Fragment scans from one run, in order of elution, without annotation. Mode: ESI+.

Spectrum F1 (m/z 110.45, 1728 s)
55.053:15 55.933:13 57.934:100 58.064:33 59.072:13 59.929:32 62.928:29 71.928:31 72.936:27 77.037:14

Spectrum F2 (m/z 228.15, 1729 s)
55.053:67 57.070:66 77.038:96 79.052:78 91.052:77 93.069:100 105.066:76 105.069:67 107.049:66 119.084:78

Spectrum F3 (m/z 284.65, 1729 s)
55.016:100 57.069:91 60.080:94 105.065:67 133.062:89 133.067:74 143.084:65 197.132:59 225.160:75 282.219:82

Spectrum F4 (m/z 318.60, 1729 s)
147.078:6 171.076:9 171.080:7 187.111:100 188.111:12 188.115:10 199.110:11 213.126:8 227.140:6 315.196:29

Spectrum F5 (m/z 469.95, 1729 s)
325.108:32 343.183:34 367.791:25 435.266:22 437.281:26 447.376:20 451.205:87 452.202:26 465.309:100 466.306:30

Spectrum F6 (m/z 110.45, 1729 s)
55.053:15 55.933:13 57.934:100 58.064:27 59.073:11 59.930:34 62.928:23 71.928:27 72.936:26 77.037:14

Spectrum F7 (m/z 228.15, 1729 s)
55.054:100 57.068:67 77.037:71 79.052:72 81.069:73 91.052:69 93.070:75 105.066:73 105.069:78 143.084:63

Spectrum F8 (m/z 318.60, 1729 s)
171.080:10 187.109:100 188.113:11 199.106:9 199.110:8 213.122:9 315.196:26 315.203:15 316.196:6 316.201:5

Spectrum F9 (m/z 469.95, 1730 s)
343.177:20 343.185:38 343.193:21 451.199:34 451.205:29 451.211:53 451.217:20 465.303:100 465.315:60 466.312:34

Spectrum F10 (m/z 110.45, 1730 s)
55.054:14 55.934:12 57.934:100 58.064:28 59.072:10 59.929:31 62.928:20 71.928:25 72.936:22 77.037:12

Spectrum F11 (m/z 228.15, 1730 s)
55.053:100 77.038:100 79.052:93 81.069:86 91.051:94 93.067:95 93.070:97 105.068:96 143.084:90 169.099:89

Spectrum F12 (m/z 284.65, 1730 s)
105.069:74 133.062:53 134.096:53 157.099:84 169.099:58 169.102:56 171.113:78 183.115:66 225.162:100 249.159:66

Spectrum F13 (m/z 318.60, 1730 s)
145.064:7 171.080:9 187.109:100 188.115:11 199.110:12 213.124:8 213.128:9 315.193:24 315.198:23 316.196:6

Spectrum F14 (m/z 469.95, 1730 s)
109.099:7 343.185:25 344.182:8 451.214:16 452.217:7 461.245:7 465.306:100 466.312:27 467.255:9 467.319:7

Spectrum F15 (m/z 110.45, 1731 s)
55.053:11 55.934:12 57.934:100 58.064:29 59.072:10 59.930:36 62.928:27 71.928:27 72.936:25 77.037:12

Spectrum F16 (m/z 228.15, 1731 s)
55.053:89 77.038:76 79.052:65 91.054:84 93.067:100 105.069:70 143.083:96 143.087:67 155.084:70 169.099:90

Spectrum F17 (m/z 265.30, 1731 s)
57.067:73 57.069:100 69.069:57 71.084:56 129.070:55 155.084:58 157.097:68 181.101:55 201.088:79 256.299:100

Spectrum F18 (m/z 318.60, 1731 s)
145.063:8 171.078:10 171.082:10 187.111:100 188.113:13 199.108:10 213.126:12 227.138:8 315.193:30 316.201:9

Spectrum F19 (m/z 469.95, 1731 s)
343.177:17 343.188:35 344.190:9 451.205:10 451.217:9 465.275:10 465.306:100 466.312:27 466.324:12 467.255:9

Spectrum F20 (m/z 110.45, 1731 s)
55.053:9 55.934:12 57.934:100 58.064:29 59.072:13 59.930:39 62.928:25 71.928:25 72.936:25 77.037:14

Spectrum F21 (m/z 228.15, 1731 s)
55.054:86 67.053:66 77.038:71 91.054:81 93.067:79 105.066:79 143.082:100 143.085:82 159.113:72 169.097:96

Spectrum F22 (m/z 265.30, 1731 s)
57.069:72 69.070:50 131.084:70 155.084:54 157.101:56 201.090:71 201.092:71 223.144:52 256.296:100 256.303:90

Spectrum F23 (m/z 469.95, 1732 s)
343.188:24 344.190:7 451.202:7 451.208:6 465.306:100 466.303:17 466.309:22 466.315:20 466.324:12 467.322:5

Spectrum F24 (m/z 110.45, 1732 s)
55.934:15 57.935:100 58.064:31 59.072:10 59.930:38 62.928:26 71.928:31 72.937:25 77.037:9 98.960:10

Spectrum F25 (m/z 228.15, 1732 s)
55.052:52 77.038:68 93.069:54 105.066:63 105.069:60 143.083:76 155.082:60 155.085:54 169.099:100 225.160:52

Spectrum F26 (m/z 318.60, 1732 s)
145.062:11 187.109:100 188.113:14 188.119:11 213.124:14 213.128:11 312.360:15 312.365:12 315.193:34 315.198:28

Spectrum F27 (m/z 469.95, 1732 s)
343.185:24 343.193:19 343.203:5 344.187:5 465.309:100 465.327:21 466.308:22 466.315:17 466.330:6 467.312:6

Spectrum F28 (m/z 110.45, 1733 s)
55.934:12 57.934:100 58.064:26 59.072:10 59.930:36 62.928:22 71.928:26 72.936:23 77.037:8 98.958:7

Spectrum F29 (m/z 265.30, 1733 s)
57.069:72 144.174:62 155.085:61 157.097:59 169.099:61 201.090:95 249.159:63 249.164:55 256.294:56 256.299:100

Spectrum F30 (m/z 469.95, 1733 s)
343.185:30 343.193:19 343.198:10 344.184:6 465.309:100 465.330:9 466.311:20 466.318:17 466.327:9 467.312:5

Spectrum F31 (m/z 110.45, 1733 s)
55.933:11 57.934:100 58.064:25 59.072:12 59.930:34 62.928:23 71.929:25 72.936:23 77.037:7 98.960:8

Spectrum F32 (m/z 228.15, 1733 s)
55.052:69 55.054:66 77.036:58 77.037:58 81.069:56 93.067:65 143.082:100 155.082:62 169.099:77 183.114:61

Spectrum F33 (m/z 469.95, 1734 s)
343.185:25 344.187:6 435.208:5 439.241:4 449.335:4 460.323:4 460.338:5 465.306:100 466.309:26 467.313:7

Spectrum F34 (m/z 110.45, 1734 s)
55.933:10 57.934:100 58.064:24 59.071:8 59.073:9 59.930:28 62.928:18 71.929:22 72.936:20 98.960:6

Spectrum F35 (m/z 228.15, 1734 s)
55.053:82 77.038:66 91.051:60 93.067:67 105.069:87 131.082:73 143.082:88 143.085:78 155.082:60 169.099:100

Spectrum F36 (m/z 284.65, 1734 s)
143.082:61 157.097:75 169.097:88 169.102:63 171.113:74 183.115:76 197.132:72 225.158:90 225.162:100 225.166:91

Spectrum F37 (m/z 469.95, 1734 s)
149.022:6 343.185:29 344.187:8 344.203:7 367.799:6 447.298:7 451.280:7 465.306:100 466.312:28 467.316:7

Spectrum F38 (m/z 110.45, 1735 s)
55.934:10 57.934:100 58.064:21 59.072:12 59.929:29 62.928:20 71.928:23 72.937:21 77.037:5 98.961:7

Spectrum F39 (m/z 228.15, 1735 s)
55.053:91 55.055:57 77.037:90 91.051:63 91.054:100 93.069:82 105.069:75 119.085:70 143.083:85 169.100:79

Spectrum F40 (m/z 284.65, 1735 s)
57.069:54 143.085:55 169.099:45 169.104:48 171.113:60 171.116:52 183.112:68 225.158:100 225.164:98 249.161:60

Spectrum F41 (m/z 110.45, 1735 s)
55.934:10 57.934:100 58.064:24 59.071:9 59.930:36 62.929:21 71.928:28 72.937:25 89.940:6 98.961:7

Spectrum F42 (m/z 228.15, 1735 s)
55.054:98 77.037:81 79.052:70 81.069:68 91.054:62 93.067:78 93.070:100 105.068:81 119.084:70 133.099:73

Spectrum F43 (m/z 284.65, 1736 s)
57.069:49 143.082:41 157.101:40 169.100:46 171.113:42 171.116:44 225.158:100 225.171:47 249.159:41 282.217:39

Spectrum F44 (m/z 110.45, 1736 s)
55.934:13 57.934:100 58.064:29 59.072:13 59.930:36 62.928:25 71.929:30 72.936:24 89.939:6 98.960:9

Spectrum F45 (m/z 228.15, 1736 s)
55.053:89 57.068:66 77.037:100 79.054:73 91.052:82 93.067:93 105.065:70 105.069:86 119.087:67 131.082:67

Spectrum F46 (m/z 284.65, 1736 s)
55.053:78 60.080:100 67.053:83 121.101:77 133.064:83 143.085:92 145.099:79 169.101:78 183.112:94 225.162:94

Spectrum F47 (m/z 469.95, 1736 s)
343.185:54 343.191:28 343.193:28 465.303:71 465.309:100 465.321:50 466.303:31 466.312:32 466.318:28 467.277:25

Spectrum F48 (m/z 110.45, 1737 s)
55.934:10 57.934:100 58.064:23 59.072:10 59.930:34 62.928:22 71.929:23 72.936:24 89.937:6 98.961:7

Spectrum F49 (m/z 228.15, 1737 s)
55.053:86 55.055:75 67.054:89 77.036:100 77.038:88 81.069:80 91.054:96 93.067:97 93.070:92 105.068:92

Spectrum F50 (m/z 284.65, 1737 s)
55.017:86 57.068:73 57.070:86 60.080:97 119.081:92 133.064:74 171.117:72 225.162:67 249.182:100 249.186:98

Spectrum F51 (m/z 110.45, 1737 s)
55.934:11 57.934:100 58.064:27 59.072:11 59.930:35 62.928:21 71.928:23 72.936:21 89.938:6 98.960:8

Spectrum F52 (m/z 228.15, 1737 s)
55.053:84 57.068:65 77.037:100 79.052:65 81.069:79 91.052:88 93.067:71 105.068:68 107.082:65 119.082:66

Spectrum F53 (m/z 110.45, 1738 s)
55.933:10 57.934:100 58.064:23 59.072:8 59.930:34 62.928:22 64.926:5 71.928:25 72.936:23 98.960:9

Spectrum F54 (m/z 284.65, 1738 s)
55.017:80 60.079:72 60.081:59 133.064:100 134.094:70 159.117:49 249.177:51 249.181:88 266.996:48 282.219:50

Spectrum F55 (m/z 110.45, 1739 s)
55.934:12 57.934:100 58.064:27 59.073:10 59.930:35 62.929:20 64.926:6 71.928:23 72.936:20 98.960:7

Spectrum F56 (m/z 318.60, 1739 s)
55.052:42 57.068:58 71.084:42 310.314:40 311.289:47 311.294:62 311.304:54 311.309:43 312.358:69 312.365:100

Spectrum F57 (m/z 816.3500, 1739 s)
281.093:13 355.065:18 699.230:37 700.252:15 793.207:24 793.251:100 794.251:35 794.267:27 795.257:15 809.218:14

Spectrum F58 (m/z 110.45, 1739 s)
55.933:11 57.934:100 58.064:24 59.072:11 59.930:35 62.928:22 71.928:28 72.936:21 77.038:6 98.958:7

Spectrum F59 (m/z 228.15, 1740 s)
55.053:100 57.068:60 57.070:55 77.037:76 79.052:61 91.052:60 93.070:65 105.068:64 107.049:80 119.084:52

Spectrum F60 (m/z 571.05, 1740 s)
535.207:27 535.220:72 535.226:100 535.252:18 536.211:12 536.227:24 536.234:26 536.243:21 537.268:12 539.261:13

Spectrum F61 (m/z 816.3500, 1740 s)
227.090:11 281.102:16 401.120:11 641.343:19 699.242:58 700.233:17 700.259:16 793.231:100 794.236:43 795.233:18

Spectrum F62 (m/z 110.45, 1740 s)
55.934:10 57.934:100 58.064:24 59.072:9 59.930:37 62.928:20 71.928:26 72.937:22 77.037:6 98.960:8

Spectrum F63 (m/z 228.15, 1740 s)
55.053:100 77.038:98 79.052:90 81.067:74 91.054:90 93.069:93 105.068:89 107.047:74 107.050:79 119.084:90

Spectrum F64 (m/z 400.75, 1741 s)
55.018:7 121.099:9 311.292:100 312.286:8 312.294:17 312.298:21 322.309:7 348.713:9 350.706:8 383.311:7

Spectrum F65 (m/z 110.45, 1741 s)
55.933:10 57.934:100 58.064:21 59.073:8 59.930:32 62.928:24 71.928:21 72.936:19 77.038:7 98.958:7

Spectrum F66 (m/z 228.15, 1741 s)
55.054:100 57.069:64 77.037:66 91.051:58 91.054:61 93.070:58 105.069:61 107.047:65 107.050:58 119.084:59

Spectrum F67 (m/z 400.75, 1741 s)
55.017:8 311.285:53 311.292:100 311.302:46 312.291:19 312.296:20 343.708:8 345.713:10 348.724:9 350.706:10

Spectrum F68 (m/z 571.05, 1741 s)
441.781:10 441.801:14 474.169:9 533.208:9 535.223:100 536.237:32 537.239:10 539.271:10 551.273:10 553.289:9

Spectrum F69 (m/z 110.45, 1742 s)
55.933:10 57.934:100 58.064:21 59.072:10 59.930:32 62.929:21 71.928:23 72.937:21 77.037:8 98.961:9

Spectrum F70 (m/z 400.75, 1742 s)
107.082:7 175.112:7 311.292:100 311.314:7 312.293:20 312.303:8 322.306:9 345.705:7 348.716:7 383.313:9

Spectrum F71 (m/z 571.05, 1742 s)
535.204:21 535.220:100 535.230:62 535.246:34 535.259:11 536.224:23 536.230:45 536.237:25 536.247:15 541.278:15

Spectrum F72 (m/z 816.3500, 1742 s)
281.100:16 355.073:16 699.223:38 699.238:40 700.237:16 793.235:100 794.243:49 795.241:17 795.261:15 809.206:16

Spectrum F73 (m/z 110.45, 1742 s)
55.934:11 57.934:100 58.064:25 59.071:10 59.930:28 62.928:23 71.928:22 72.936:21 77.037:7 98.961:6

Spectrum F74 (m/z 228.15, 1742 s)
55.053:100 57.068:65 77.036:75 79.052:65 91.054:70 93.069:64 105.066:76 105.069:68 107.046:67 119.082:66

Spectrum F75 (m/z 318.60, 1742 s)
57.069:53 69.068:51 98.981:43 121.098:43 145.102:45 311.287:72 311.294:73 311.299:67 312.353:70 312.360:100

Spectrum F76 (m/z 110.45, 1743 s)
55.933:9 57.934:100 58.064:23 59.072:9 59.930:31 62.928:18 71.929:20 72.936:18 89.939:5 98.960:8

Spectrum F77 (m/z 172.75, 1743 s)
57.069:49 62.928:100 71.927:52 72.936:55 89.940:51 91.052:57 105.068:53 107.049:56 126.967:47 135.043:53

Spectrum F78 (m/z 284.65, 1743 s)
55.016:73 55.018:69 55.053:51 57.071:62 60.080:53 60.082:49 107.085:60 109.099:49 133.060:100 133.064:84

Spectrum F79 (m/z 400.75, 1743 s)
109.101:14 121.101:17 131.045:13 311.280:21 311.292:100 312.296:28 343.709:16 348.719:17 387.227:15 399.239:13

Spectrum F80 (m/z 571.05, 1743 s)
529.222:18 535.207:36 535.217:100 535.227:93 535.240:38 535.250:27 536.228:32 536.238:34 537.282:18 539.262:21

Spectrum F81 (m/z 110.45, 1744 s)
55.934:10 57.934:100 58.064:21 59.072:12 59.930:34 62.928:20 71.929:24 72.936:22 77.037:6 98.959:8

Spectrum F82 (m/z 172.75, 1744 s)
55.053:56 62.928:100 64.927:51 71.927:59 72.936:59 89.939:74 91.054:67 107.047:58 126.965:53 135.042:62

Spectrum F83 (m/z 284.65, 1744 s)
55.017:86 57.070:65 60.078:55 60.080:64 69.067:52 69.069:53 133.067:62 134.094:55 266.997:78 282.219:100

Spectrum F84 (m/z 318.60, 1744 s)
57.068:66 69.069:48 81.066:44 109.099:45 195.115:41 310.312:44 311.290:70 311.300:61 312.353:100 312.361:96

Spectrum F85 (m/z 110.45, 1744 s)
55.933:10 57.934:100 58.064:26 59.071:10 59.929:30 62.928:19 64.926:7 71.929:25 72.936:21 98.961:6

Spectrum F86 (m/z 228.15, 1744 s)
55.053:82 57.069:67 77.036:100 77.038:98 81.070:68 91.051:90 93.069:81 95.083:70 105.068:96 119.084:77

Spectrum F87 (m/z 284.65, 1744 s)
55.052:86 57.069:100 60.079:85 81.067:81 105.068:75 119.081:83 121.099:82 133.057:82 133.065:89 282.217:80

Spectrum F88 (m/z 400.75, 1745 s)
311.292:100 311.300:85 312.296:34 345.705:39 346.714:27 348.711:38 348.716:35 383.314:27 396.414:30 396.422:30

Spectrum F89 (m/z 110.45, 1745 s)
55.933:9 57.934:100 58.063:18 58.065:18 59.072:9 59.930:33 62.928:21 71.929:22 72.936:20 98.960:8

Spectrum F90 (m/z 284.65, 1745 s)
55.053:75 57.067:67 60.080:100 69.067:79 107.084:62 119.082:61 121.099:83 131.047:64 133.061:73 133.064:68

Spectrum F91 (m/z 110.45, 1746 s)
55.933:9 55.935:9 57.934:100 58.064:24 59.072:9 59.929:30 62.928:20 71.929:23 72.936:21 98.960:8

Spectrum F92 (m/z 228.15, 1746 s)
55.053:100 57.068:77 77.036:87 77.038:92 81.069:74 91.052:90 91.055:60 93.069:62 105.069:57 119.084:58

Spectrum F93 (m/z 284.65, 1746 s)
57.069:63 60.081:100 69.068:64 119.084:64 121.099:57 131.081:77 133.062:96 133.065:65 159.119:87 282.276:60

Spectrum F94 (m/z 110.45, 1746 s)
55.933:10 57.934:100 58.064:23 59.073:9 59.929:32 62.928:21 64.926:5 71.929:20 72.937:20 98.960:7

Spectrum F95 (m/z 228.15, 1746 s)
55.053:100 57.068:53 57.070:53 77.037:97 79.053:60 81.067:50 91.052:71 93.069:69 105.069:68 119.084:72

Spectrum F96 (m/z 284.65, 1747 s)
55.054:93 57.069:60 60.080:58 83.084:50 105.066:65 105.069:54 121.099:59 133.062:100 282.219:86 282.224:64

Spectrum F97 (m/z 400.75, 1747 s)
109.099:23 311.295:22 311.310:23 345.718:29 348.706:27 348.713:23 350.714:24 396.408:22 398.213:40 398.224:100

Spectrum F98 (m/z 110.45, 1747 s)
55.934:12 57.934:100 58.064:27 59.071:9 59.930:35 62.928:23 71.929:22 72.936:21 81.936:6 98.960:9

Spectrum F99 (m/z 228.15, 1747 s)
55.052:73 55.054:93 57.069:82 77.037:76 79.054:82 91.052:100 93.067:75 93.070:54 105.068:92 119.082:54

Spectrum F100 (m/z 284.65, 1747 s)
55.016:69 57.069:83 60.078:74 81.071:65 105.065:100 105.068:93 107.082:68 133.062:92 171.111:66 282.222:65

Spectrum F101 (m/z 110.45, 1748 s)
55.934:10 57.934:100 58.064:23 59.072:12 59.074:7 59.930:36 62.928:23 71.929:22 72.936:23 98.960:8

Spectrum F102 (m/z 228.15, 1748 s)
55.053:100 57.067:84 77.037:96 91.052:93 91.055:79 93.069:94 105.068:70 119.084:70 131.082:77 145.097:64

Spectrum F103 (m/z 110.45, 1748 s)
55.933:10 57.934:100 58.064:20 59.072:10 59.930:37 62.928:20 64.926:6 71.929:22 72.936:24 98.960:8

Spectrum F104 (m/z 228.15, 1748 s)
55.053:84 57.069:82 77.037:90 79.051:61 79.054:66 81.069:92 91.052:100 93.069:66 105.068:83 119.084:67

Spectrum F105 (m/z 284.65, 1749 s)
57.067:69 60.079:71 105.066:99 105.069:85 119.084:61 121.099:71 133.062:100 157.095:62 200.869:64 282.224:60

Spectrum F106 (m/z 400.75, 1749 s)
152.067:7 269.146:10 269.153:6 348.713:6 398.224:100 398.235:40 399.222:14 399.228:15 399.233:15 399.242:9

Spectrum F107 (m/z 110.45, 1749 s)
55.933:13 57.934:100 58.064:22 59.070:7 59.072:9 59.930:36 62.928:23 71.929:24 72.936:18 98.961:8

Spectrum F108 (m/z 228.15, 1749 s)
55.052:77 55.054:82 57.068:74 77.036:91 79.052:57 91.052:100 93.067:86 93.070:77 105.068:80 119.082:71

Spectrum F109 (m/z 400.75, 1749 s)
152.063:5 152.067:5 269.139:6 269.143:7 269.153:6 375.107:5 398.224:100 399.222:12 399.231:20 399.239:7

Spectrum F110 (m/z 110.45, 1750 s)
55.933:10 57.934:100 58.064:19 59.072:9 59.074:5 59.930:35 62.928:23 71.927:20 72.936:20 98.960:8

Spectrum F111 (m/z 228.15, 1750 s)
55.054:76 57.068:69 77.038:99 79.053:70 81.067:56 91.052:100 93.070:70 105.066:85 119.082:57 119.085:53

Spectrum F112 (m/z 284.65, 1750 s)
60.080:76 81.069:67 93.069:60 105.069:100 107.083:88 119.082:64 119.085:89 121.101:64 133.062:84 282.219:64

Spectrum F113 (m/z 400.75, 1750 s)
152.065:7 152.069:6 269.141:8 269.150:7 375.107:6 398.224:100 399.222:16 399.231:19 399.236:11 399.242:6

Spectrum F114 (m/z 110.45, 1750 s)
55.933:9 57.934:100 58.064:24 59.072:9 59.929:33 62.928:22 71.927:19 72.936:20 81.936:5 98.961:6

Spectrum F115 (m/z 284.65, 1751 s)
57.067:100 60.079:86 91.052:76 95.084:72 105.069:74 107.082:68 119.084:83 133.062:88 157.103:69 267.003:69

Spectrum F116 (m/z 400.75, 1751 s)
152.065:8 181.094:4 269.139:6 269.143:8 269.150:6 345.708:6 398.224:100 399.222:16 399.234:15 399.242:8

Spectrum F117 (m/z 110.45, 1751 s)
55.933:11 57.934:100 58.064:22 59.072:8 59.930:33 62.928:20 64.927:5 71.929:23 72.936:20 98.960:8

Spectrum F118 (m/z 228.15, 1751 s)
55.053:95 77.038:99 79.051:66 79.054:72 81.069:67 91.052:99 93.068:100 105.065:67 105.069:100 119.084:81

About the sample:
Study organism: Water
Preparation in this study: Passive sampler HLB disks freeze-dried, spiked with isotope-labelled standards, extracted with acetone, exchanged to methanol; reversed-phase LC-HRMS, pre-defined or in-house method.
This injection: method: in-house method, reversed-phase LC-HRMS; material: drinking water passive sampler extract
